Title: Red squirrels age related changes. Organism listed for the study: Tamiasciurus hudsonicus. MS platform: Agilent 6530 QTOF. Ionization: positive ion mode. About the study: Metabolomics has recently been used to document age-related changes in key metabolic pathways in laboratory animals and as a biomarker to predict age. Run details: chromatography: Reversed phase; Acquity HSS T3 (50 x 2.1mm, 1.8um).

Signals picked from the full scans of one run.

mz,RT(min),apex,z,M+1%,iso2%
142.991,23.86,6.3e3,-,-,-
785.497,23.86,5.8e3,-,-,-
373.244,23.86,5.7e3,2,45,-
773.521,23.86,4.8e3,-,-,-
379.258,23.86,3.5e3,2,47,-
708.533,23.86,3.5e3,2,97,-
719.572,23.87,1.6e4,1,47,19
741.553,23.87,9.0e3,-,-,-
393.757,23.87,7.3e3,2,48,-
876.617,23.87,5.5e3,-,-,-
742.547,23.87,5.2e3,-,-,-
714.544,23.87,4.1e3,-,-,-
769.511,23.87,3.7e3,1,71,69
394.757,23.87,3.3e3,-,-,-
205.988,23.87,3.3e3,-,-,-
147.953,23.87,3.1e3,-,-,-
99.969,23.88,1.7e4,-,-,-
182.969,23.88,7.1e3,-,-,-
159.982,23.88,6.4e3,-,-,-
872.769,23.88,3.6e3,-,-,-
749.558,23.89,1.6e4,1,61,24
905.758,23.89,9.8e3,-,-,-
173.961,23.89,8.3e3,-,-,-
907.767,23.89,5.7e3,1,50,56
921.753,23.89,5.6e3,1,69,-
834.594,23.89,5.1e3,1,50,-
955.770,23.89,4.3e3,1,81,-
896.766,23.89,4.2e3,1,73,36
891.710,23.89,4.1e3,1,69,59
794.539,23.89,4.0e3,-,-,-
874.783,23.89,3.9e3,-,-,-
931.769,23.89,3.1e3,1,63,-
882.752,23.89,3.1e3,-,-,-
895.747,23.89,3.0e3,-,-,-
671.576,23.90,2.1e4,1,50,29
383.265,23.90,4.3e3,2,46,-
766.537,23.90,4.2e3,1,55,29
655.493,23.90,3.9e3,1,57,-
836.613,23.90,3.7e3,1,45,-
826.577,23.90,1.6e4,-,-,-
581.457,23.90,1.6e4,1,42,13
859.641,23.90,5.7e3,1,68,-
772.550,23.90,4.8e3,-,-,-
854.642,23.90,4.2e3,-,-,-
916.741,23.90,3.9e3,-,-,-
189.638,23.91,1.1e4,2,29,-
369.352,23.91,1.0e4,1,30,-
391.285,23.91,1.0e4,-,-,-
396.747,23.91,6.5e3,1,15,-
617.509,23.91,5.5e3,1,50,-
812.609,23.91,5.4e3,1,52,-
828.591,23.91,5.0e3,-,-,-
781.559,23.92,2.3e4,1,33,-
425.341,23.92,4.9e3,-,-,-
553.523,23.95,1.9e4,1,31,-
531.534,23.95,3.4e3,-,-,-
186.004,23.95,3.4e3,-,-,-
384.821,23.95,1.8e4,2,48,-
453.432,23.95,9.3e3,1,33,-
563.365,23.95,7.5e3,1,37,-
450.396,23.95,5.0e3,-,-,-
820.744,23.95,4.2e3,1,54,-
700.754,23.96,1.2e4,-,-,-
127.958,23.96,1.1e4,-,-,-
701.748,23.96,9.2e3,1,38,-
113.975,23.96,5.1e3,-,-,-
138.976,23.96,4.2e3,-,-,-
655.656,23.97,4.9e3,1,45,-
897.015,23.98,5.0e3,1,68,38
133.931,23.98,4.2e3,-,-,-
957.045,23.98,3.7e3,-,-,-
715.762,23.99,2.2e4,1,46,15
145.960,23.99,2.2e4,1,9,15
906.009,23.99,1.4e4,1,60,-
141.964,23.99,1.2e4,-,-,-
737.750,23.99,7.8e3,1,60,21
174.971,23.99,7.5e3,-,-,-
917.982,23.99,6.9e3,1,69,40
142.995,23.99,6.1e3,-,-,-
922.268,23.99,6.0e3,1,31,-
116.985,23.99,6.0e3,-,-,-
875.023,23.99,5.1e3,-,-,-
873.009,23.99,5.0e3,1,67,-
176.967,23.99,4.6e3,-,-,-
436.433,23.99,3.7e3,1,38,-
930.019,23.99,3.6e3,1,76,-
370.425,23.99,3.4e3,-,-,-
936.009,23.99,3.3e3,1,83,-
876.005,23.99,3.2e3,-,-,-
99.965,24.00,1.8e4,-,-,-
681.682,24.00,8.2e3,-,-,-
101.961,24.00,7.2e3,-,-,-
934.044,24.00,5.4e3,1,67,-
923.013,24.00,5.2e3,1,61,-
910.033,24.00,4.5e3,1,66,37
901.022,24.00,4.0e3,-,-,-
899.971,24.00,3.7e3,-,-,-
206.008,24.00,3.5e3,-,-,-
74.088,24.00,3.3e3,-,-,-
182.984,24.00,6.7e3,-,-,-
956.043,24.00,5.5e3,-,-,-
891.962,24.00,5.2e3,1,63,66
932.032,24.00,4.6e3,1,62,-
155.011,24.00,3.9e3,-,-,-
215.011,24.00,3.4e3,-,-,-
895.997,24.00,3.3e3,-,-,-
808.783,24.00,3.2e3,-,-,-
832.802,24.00,3.1e3,1,61,-
853.948,24.00,3.1e3,-,-,-
834.822,24.01,4.3e3,1,55,-
126.987,24.01,4.2e3,-,-,-
783.766,24.01,3.8e3,-,-,-
98.957,24.01,3.4e3,-,-,-
583.609,24.02,3.3e3,-,-,-
758.763,24.03,8.6e3,-,-,-
881.750,24.04,4.8e3,-,-,-
921.753,24.04,4.7e3,-,-,-
397.756,24.05,1.8e4,2,44,-
476.315,24.05,6.9e3,1,29,-
749.033,24.05,7.7e3,2,83,-
752.040,24.05,5.0e3,1,56,-
793.550,24.05,4.7e3,-,-,-
758.015,24.05,4.2e3,1,68,-
741.535,24.05,3.1e3,1,60,-
380.251,24.06,1.4e4,2,46,-
399.764,24.06,5.0e3,2,38,-
397.265,24.06,4.1e3,-,-,-
400.764,24.07,1.9e4,2,46,-
401.764,24.07,9.1e3,2,42,-
728.551,24.07,6.8e3,-,-,-
381.251,24.07,6.5e3,2,46,-
731.032,24.07,4.4e3,-,-,-
728.029,24.07,3.9e3,1,61,40
379.252,24.07,3.8e3,-,-,-
731.535,24.08,1.3e4,2,90,-
184.073,24.08,3.5e3,-,-,-
761.035,24.13,9.5e3,1,46,-
831.574,24.13,7.0e3,-,-,-
852.554,24.13,5.1e3,1,56,27
770.022,24.13,4.5e3,1,71,37
764.043,24.13,4.2e3,-,-,-
409.755,24.14,1.3e4,2,50,-
749.037,24.14,5.9e3,2,94,-
478.330,24.15,7.3e3,1,29,-
787.531,24.15,5.5e3,2,51,-
591.265,24.15,5.1e3,1,50,18
752.041,24.15,3.6e3,2,106,-
724.037,24.15,3.1e3,1,45,-
768.553,24.15,2.3e4,1,52,-
397.756,24.15,1.5e4,2,51,-
790.539,24.15,1.3e4,1,51,-
800.528,24.15,3.7e3,2,87,-
758.025,24.15,3.6e3,-,-,-
777.555,24.15,3.1e3,2,52,-
774.044,24.16,5.5e3,2,92,-
804.041,24.16,3.4e3,-,-,-
361.168,24.16,3.3e3,-,-,-
431.750,24.16,3.1e3,2,56,-
422.763,24.17,1.9e4,2,51,-
372.748,24.17,7.2e3,2,62,-
809.567,24.17,6.3e3,-,-,-
775.537,24.17,3.5e3,2,82,-
794.541,24.17,3.1e3,2,55,-
182.971,24.18,4.4e3,-,-,-
764.533,24.18,4.0e3,1,70,-
391.755,24.19,6.0e3,-,-,-
813.545,24.20,5.3e3,-,-,-
817.046,24.20,3.9e3,-,-,-
797.533,24.20,3.2e3,2,89,-
789.035,24.20,3.2e3,2,79,-
502.331,24.20,1.2e4,1,29,-
615.264,24.20,8.3e3,1,41,-
337.168,24.20,7.7e3,1,23,45
420.750,24.20,4.6e3,-,-,-
788.545,24.20,3.8e3,-,-,-
803.045,24.20,3.4e3,-,-,-
866.523,24.20,3.3e3,1,59,38
801.544,24.21,1.1e4,2,89,-
419.750,24.21,8.3e3,2,50,-
810.536,24.21,5.6e3,2,86,-
420.249,24.21,4.2e3,-,-,-
285.133,24.21,4.1e3,2,54,-
418.750,24.21,3.4e3,-,-,-
884.499,24.21,3.2e3,1,59,-
775.054,24.23,9.6e3,2,105,-
785.035,24.23,3.9e3,1,60,-
389.757,24.23,3.4e3,2,61,-
393.260,24.24,1.1e4,2,53,-
394.258,24.24,7.0e3,2,54,-
748.564,24.24,5.7e3,1,48,-
778.061,24.24,5.2e3,1,53,-
392.261,24.24,4.0e3,2,51,-
872.539,24.24,3.2e3,1,59,-
824.526,24.25,5.8e3,1,64,-
814.542,24.25,3.6e3,-,-,-
138.972,24.25,3.2e3,-,-,-
145.954,24.25,1.6e4,1,9,-
416.367,24.25,7.0e3,1,39,-
173.961,24.26,6.0e3,-,-,-
413.267,24.26,5.6e3,1,31,-
159.983,24.26,4.5e3,-,-,-
167.009,24.26,4.0e3,-,-,-
369.353,24.26,4.0e3,1,33,-
113.976,24.26,3.3e3,-,-,-
99.969,24.27,1.3e4,-,-,-
127.957,24.27,8.5e3,-,-,-
794.568,24.27,8.1e3,1,55,24
816.540,24.27,7.0e3,1,60,-
101.965,24.27,5.6e3,-,-,-
116.986,24.27,4.7e3,-,-,-
877.726,24.27,4.7e3,1,59,-
174.958,24.27,4.5e3,-,-,-
879.738,24.27,4.2e3,1,57,-
750.550,24.27,3.8e3,2,54,-
671.574,24.27,3.3e3,1,47,-
140.995,24.28,1.2e4,-,-,-
141.960,24.28,1.0e4,-,-,-
182.968,24.28,5.8e3,-,-,-
142.990,24.28,5.1e3,-,-,-
776.539,24.28,4.7e3,1,65,-
777.031,24.28,4.7e3,-,-,-
780.040,24.28,4.4e3,-,-,-
469.366,24.28,4.0e3,1,36,-
753.047,24.28,3.7e3,-,-,-
786.025,24.28,3.3e3,1,54,-
155.003,24.28,3.2e3,-,-,-
752.027,24.29,6.5e3,-,-,-
407.253,24.29,3.7e3,2,53,-
786.539,24.29,3.6e3,-,-,-
311.152,24.30,5.0e3,-,-,-
738.046,24.30,3.1e3,2,122,-
770.570,24.30,1.3e4,1,57,-
372.273,24.30,1.1e4,2,47,-
792.549,24.30,8.3e3,-,-,-
792.043,24.30,5.1e3,-,-,-
788.535,24.31,7.7e3,2,81,-
797.526,24.31,3.8e3,2,92,-
591.263,24.32,9.3e3,-,-,-
432.252,24.32,4.3e3,-,-,-
478.330,24.33,1.9e4,-,-,-
908.497,24.33,3.1e3,1,57,53
834.538,24.34,8.8e3,-,-,-
835.029,24.34,8.7e3,2,89,-
385.169,24.34,6.0e3,1,27,44
444.261,24.34,3.6e3,2,65,-
890.522,24.34,3.4e3,1,54,25
825.541,24.35,1.9e4,2,105,-
431.749,24.35,7.7e3,-,-,-
430.748,24.35,4.8e3,2,53,-
432.751,24.35,3.9e3,2,49,-
832.582,24.35,9.8e3,1,57,-
766.554,24.35,5.8e3,1,35,19
787.521,24.35,4.5e3,-,-,-
720.561,24.35,3.7e3,1,43,-
854.563,24.35,3.3e3,-,-,-
739.573,24.36,9.1e3,-,-,-
740.565,24.36,5.1e3,-,-,-
479.334,24.36,4.9e3,1,27,-
823.027,24.36,4.1e3,2,139,-
592.267,24.36,3.7e3,-,-,-
378.274,24.36,3.2e3,2,53,-
813.541,24.37,1.2e4,2,95,-
817.051,24.37,5.5e3,1,40,-
822.529,24.37,5.3e3,2,86,-
722.516,24.37,3.7e3,1,48,-
419.749,24.38,5.7e3,-,-,-
418.748,24.38,3.2e3,2,75,-
801.540,24.39,1.7e4,2,108,-
811.028,24.39,8.0e3,2,82,-
361.167,24.39,6.7e3,-,-,-
803.037,24.40,4.7e3,2,52,-
740.527,24.42,4.3e3,1,48,-
790.036,24.43,3.1e3,1,56,-
786.534,24.50,7.9e3,2,96,-
716.526,24.50,5.8e3,1,50,-
777.541,24.50,1.7e4,2,103,-
420.258,24.50,4.2e3,-,-,-
591.262,24.51,7.1e3,-,-,-
407.748,24.51,6.2e3,2,44,-
766.571,24.51,5.1e3,-,-,-
789.541,24.51,4.3e3,-,-,-
804.554,24.52,2.1e4,1,74,-
478.330,24.52,1.5e4,1,27,7
410.762,24.52,4.0e3,2,56,-
406.748,24.52,3.8e3,2,49,-
812.036,24.53,5.4e3,-,-,-
743.600,24.53,3.8e3,1,51,-
811.583,24.54,1.6e4,-,-,-
802.548,24.54,1.3e4,2,96,-
806.055,24.54,6.8e3,-,-,-
836.544,24.54,3.7e3,2,97,-
827.555,24.55,6.5e3,2,104,-
432.757,24.55,4.1e3,2,66,-
361.168,24.55,3.1e3,1,28,44
766.545,24.56,1.1e4,1,53,-
716.555,24.56,4.4e3,1,49,20
768.557,24.57,1.1e4,1,51,-
815.557,24.57,9.4e3,2,78,-
186.981,24.57,6.8e3,1,17,-
791.049,24.57,5.3e3,1,33,-
824.544,24.57,4.8e3,2,88,-
819.061,24.57,4.1e3,1,42,-
799.540,24.57,4.1e3,2,74,-
173.961,24.57,3.1e3,-,-,-
794.053,24.58,4.1e3,1,48,-
504.345,24.60,1.3e4,1,33,8
337.168,24.60,8.2e3,1,22,49
420.757,24.60,5.8e3,2,54,-
814.556,24.60,4.2e3,-,-,-
790.570,24.60,2.1e4,1,56,-
803.555,24.60,1.7e4,2,100,-
812.549,24.60,1.3e4,2,50,-
805.058,24.60,4.3e3,-,-,-
421.755,24.60,3.1e3,2,49,-
184.985,24.61,1.8e4,1,8,-
742.539,24.61,1.1e4,1,45,-
617.278,24.61,7.1e3,1,47,-
764.528,24.61,3.4e3,1,60,-
868.537,24.61,3.2e3,1,59,-
143.959,24.62,2.3e4,-,-,-
431.387,24.62,2.0e4,1,31,8
84.960,24.62,1.6e4,-,-,-
430.380,24.62,1.1e4,-,-,-
145.954,24.62,8.2e3,-,-,-
818.565,24.62,8.1e3,1,53,-
99.969,24.62,7.3e3,-,-,-
141.959,24.62,6.6e3,-,-,-
140.995,24.62,6.2e3,-,-,-
127.957,24.62,4.4e3,-,-,-
429.374,24.62,4.2e3,-,-,-
419.757,24.62,3.6e3,-,-,-
433.267,24.62,3.4e3,-,-,-
748.529,24.63,2.0e4,1,51,-
168.982,24.63,1.6e4,-,-,-
770.516,24.63,5.3e3,1,50,-
820.583,24.64,7.6e3,1,58,-
787.050,24.64,3.3e3,-,-,-
754.591,24.65,1.4e4,-,-,-
385.280,24.65,7.2e3,2,50,-
777.067,24.65,5.7e3,2,102,-
814.041,24.65,4.1e3,-,-,-
363.181,24.65,3.7e3,-,-,-
733.614,24.69,2.1e4,-,-,-
795.053,24.70,3.4e3,-,-,-
925.515,24.70,3.1e3,1,68,32
755.592,24.71,4.0e3,-,-,-
819.070,24.71,3.4e3,-,-,-
780.560,24.72,1.2e4,-,-,-
718.576,24.72,1.2e4,1,51,16
671.574,24.72,4.0e3,1,62,27
695.576,24.72,3.5e3,1,48,-
402.764,24.72,3.3e3,2,50,-
740.559,24.72,3.2e3,1,44,-
746.517,24.73,1.7e4,1,49,-
591.265,24.73,7.8e3,1,42,15
856.581,24.73,7.2e3,1,61,29
822.590,24.73,5.5e3,1,59,-
905.758,24.73,4.6e3,1,60,49
816.586,24.74,1.5e4,1,53,-
838.571,24.75,3.3e3,1,50,-
779.554,24.75,3.1e3,-,-,-
386.762,24.76,6.3e3,2,55,-
783.050,24.76,3.2e3,-,-,-
390.765,24.77,9.0e3,2,59,-
775.564,24.77,8.5e3,-,-,-
575.269,24.77,4.4e3,1,40,-
399.754,24.78,4.5e3,2,44,-
776.556,24.78,4.2e3,-,-,-
792.050,24.78,3.1e3,-,-,-
700.529,24.79,1.8e4,1,45,12
722.511,24.79,6.5e3,1,46,-
182.970,24.79,4.4e3,-,-,-
142.991,24.79,4.0e3,-,-,-
84.960,24.80,2.3e4,-,-,-
145.955,24.80,1.3e4,-,-,-
99.969,24.80,1.0e4,-,-,-
405.771,24.80,7.9e3,2,56,-
141.959,24.80,9.6e3,-,-,-
127.957,24.80,6.7e3,-,-,-
173.961,24.80,5.2e3,-,-,-
116.986,24.80,4.8e3,-,-,-
101.965,24.80,4.2e3,-,-,-
817.571,24.80,3.8e3,-,-,-
174.958,24.80,3.2e3,-,-,-
424.775,24.81,1.2e4,2,51,-
140.995,24.81,9.5e3,-,-,-
159.983,24.81,4.3e3,-,-,-
413.758,24.82,4.8e3,2,58,-
167.011,24.82,4.2e3,-,-,-
809.062,24.82,4.1e3,1,43,-
403.771,24.83,1.9e4,2,51,-
412.758,24.83,1.1e4,2,56,-
577.283,24.83,5.1e3,1,43,19
415.770,24.83,4.0e3,2,61,-
398.288,24.84,5.2e3,2,57,-
787.569,24.84,5.1e3,-,-,-
788.057,24.84,3.8e3,-,-,-
780.585,24.85,1.2e4,1,41,-
822.596,24.85,4.5e3,1,56,-
778.561,24.85,4.0e3,2,48,-
